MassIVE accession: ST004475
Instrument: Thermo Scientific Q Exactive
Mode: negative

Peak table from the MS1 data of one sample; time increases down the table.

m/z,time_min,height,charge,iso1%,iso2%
269.249,2.51,1.6e4,-,-,-
89.051,2.51,1.5e4,-,-,-
227.092,2.51,1.5e4,-,-,-
217.108,2.52,4.1e4,-,-,-
127.897,2.53,1.2e5,-,-,-
141.072,2.53,8.7e4,-,-,-
83.050,2.53,3.5e4,-,-,-
225.911,2.53,2.4e4,-,-,-
304.940,2.53,2.3e4,-,-,-
519.347,2.53,2.3e4,-,-,-
328.901,2.53,1.7e4,-,-,-
183.037,2.53,1.7e4,-,-,-
87.003,2.53,1.7e4,-,-,-
195.103,2.53,1.4e4,-,-,-
129.871,2.54,2.7e4,-,-,-
320.971,2.54,1.5e4,-,-,-
134.025,2.54,1.5e4,-,-,-
140.995,2.55,6.8e4,-,-,-
121.944,2.55,6.3e4,-,-,-
164.836,2.55,5.6e4,-,-,-
180.926,2.55,4.5e4,-,-,-
156.965,2.55,3.3e4,-,-,-
246.898,2.55,3.2e4,-,-,-
262.929,2.55,2.9e4,-,-,-
191.858,2.55,2.5e4,-,-,-
176.083,2.55,2.0e4,-,-,-
107.994,2.55,1.9e4,-,-,-
224.934,2.55,1.8e4,-,-,-
236.096,2.55,1.7e4,-,-,-
98.967,2.56,1.1e5,-,-,-
94.925,2.56,7.3e4,-,-,-
222.937,2.56,6.5e4,-,-,-
136.862,2.56,5.6e4,-,-,-
189.861,2.56,5.5e4,-,-,-
216.880,2.56,4.5e4,-,-,-
187.861,2.56,4.4e4,-,-,-
169.834,2.56,3.8e4,-,-,-
210.931,2.56,2.0e4,-,-,-
269.139,2.56,1.5e4,-,-,-
158.956,2.56,1.5e4,-,-,-
